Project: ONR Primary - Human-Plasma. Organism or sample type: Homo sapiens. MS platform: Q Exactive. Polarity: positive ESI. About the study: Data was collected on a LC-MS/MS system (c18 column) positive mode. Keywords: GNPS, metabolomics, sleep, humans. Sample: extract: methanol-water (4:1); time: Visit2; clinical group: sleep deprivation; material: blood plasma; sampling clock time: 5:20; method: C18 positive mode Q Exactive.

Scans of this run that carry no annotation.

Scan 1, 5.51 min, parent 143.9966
Ion m/z	height (%)
56.9652	11.5
60.9019	1.6
60.9579	14.2
61.9282	1.8
62.9294	21.0
66.0886	1.7
70.0126	3.7
78.9972	2.6
79.0180	55.5
81.8938	1.7
84.9597	70.3
88.0232	29.5
97.0076	18.7
102.9702	16.4
103.9555	12.9
120.0235	29.0
120.9647	11.6
120.9808	8.4
121.9660	100.0
122.0191	98.2
134.0127	2.4

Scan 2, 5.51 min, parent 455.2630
Ion m/z	height (%)
101.0595	100.0
102.0626	7.8
153.0928	6.9
193.1220	30.8
228.0776	7.6
291.1958	32.6
291.2287	9.1

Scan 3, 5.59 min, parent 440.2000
Ion m/z	height (%)
114.0967	14.1
282.0344	13.9
324.1120	15.2
355.6534	16.7
440.2023	100.0

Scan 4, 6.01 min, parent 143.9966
Ion m/z	height (%)
56.9653	10.0
60.9580	6.8
61.9282	1.5
62.9295	13.6
70.0128	13.4
77.9549	1.3
79.0180	100.0
84.9596	39.5
88.0231	76.5
89.0211	1.4
97.0077	10.3
97.0285	3.2
102.9702	7.4
103.0542	1.6
103.9553	8.9
105.0556	1.4
120.0236	12.2
120.9648	10.0
120.9804	6.1
121.9661	81.4
122.0191	52.9

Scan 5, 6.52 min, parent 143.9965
Ion m/z	height (%)
56.9651	3.4
60.9580	3.9
62.9294	13.5
70.0126	2.5
79.0179	42.5
81.0142	2.4
84.9597	39.1
88.0231	29.4
97.0075	8.3
102.9700	7.8
103.9555	11.3
119.9691	1.6
120.0233	8.4
120.9647	9.7
120.9803	1.9
121.9660	100.0
122.0191	36.4

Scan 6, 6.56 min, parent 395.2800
Ion m/z	height (%)
51.0098	5.4
63.9980	5.5
112.0531	6.2
129.9438	6.8
165.0706	7.9
370.0992	7.1
395.2761	100.0

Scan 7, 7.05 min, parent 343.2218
Ion m/z	height (%)
70.0656	7.0
104.0465	5.4
112.0994	80.1
240.7870	5.7
302.0193	31.3
343.2216	100.0

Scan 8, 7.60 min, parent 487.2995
Ion m/z	height (%)
57.0704	36.5
106.1215	2.0
164.9305	2.5
184.2009	2.1
251.1136	2.5
263.0461	46.7
306.1597	2.5
319.1092	54.8
320.1161	2.5
358.2777	2.6
375.1716	100.0
376.1745	8.5
431.2333	13.8
451.3007	15.3

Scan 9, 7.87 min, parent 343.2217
Ion m/z	height (%)
54.9070	3.7
56.0498	4.5
66.9257	3.7
70.0655	10.0
112.0993	100.0
112.9494	4.5
113.1030	4.8
132.9456	4.3
159.1626	4.8
291.7674	4.7
302.0193	31.2
321.3352	5.2
343.2220	74.2

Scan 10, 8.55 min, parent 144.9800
Ion m/z	height (%)
62.9294	21.0
103.9555	10.3
120.9647	2.5
121.9661	100.0
144.9824	2.7

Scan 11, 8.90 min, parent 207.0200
Ion m/z	height (%)
58.0657	1.1
80.9480	6.6
84.9458	2.8
113.9637	5.2
114.9667	1.1
115.9640	100.0
116.0525	1.0
116.9726	5.7
131.9742	1.1
133.9745	38.1
148.0865	1.1
149.0600	1.2
156.9904	4.0
165.1132	1.4
165.9906	6.9
184.0013	11.0

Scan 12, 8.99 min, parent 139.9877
Ion m/z	height (%)
57.9352	18.8
72.9374	4.7
74.0966	3.4
90.9476	1.2
98.9612	7.3
113.9638	2.8
116.9718	100.0
131.9738	1.6
139.9879	4.1

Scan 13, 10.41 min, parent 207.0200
Ion m/z	height (%)
74.9378	1.1
115.9640	100.0
116.9719	5.0
120.9321	1.0
133.9745	40.5
138.9799	1.2
156.9906	4.3
165.9900	6.3
184.0015	10.9

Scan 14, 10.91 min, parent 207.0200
Ion m/z	height (%)
84.9457	1.0
115.9639	100.0
116.9715	5.1
133.9745	39.8
150.0607	1.0
156.9904	3.9
165.9908	7.6
184.0010	12.9

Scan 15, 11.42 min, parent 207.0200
Ion m/z	height (%)
82.9940	1.6
115.9640	100.0
116.9720	3.7
130.8933	1.5
133.9745	42.5
138.9804	1.9
153.0315	1.6
156.9901	3.4
165.9912	6.7
184.0009	11.0

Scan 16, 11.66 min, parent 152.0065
Ion m/z	height (%)
78.9991	4.4
88.0043	100.0
89.0019	18.0
97.0096	78.9
98.0073	9.9
98.9054	4.2
100.0142	17.9
111.0202	7.8
115.9639	32.3
133.9748	18.5
138.9799	9.2

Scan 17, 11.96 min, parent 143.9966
Ion m/z	height (%)
56.9652	17.1
60.9580	10.0
61.9282	4.7
62.9294	10.6
70.0128	12.6
79.0180	100.0
81.0145	3.0
84.9597	66.1
88.0231	68.4
97.0076	7.9
97.0284	3.6
102.9702	18.7
103.9555	6.3
116.9720	3.7
118.9672	3.1
119.9682	2.8
120.0235	11.5
120.9647	24.3
120.9798	5.6
121.9660	60.7
122.0191	51.2
134.0123	2.5
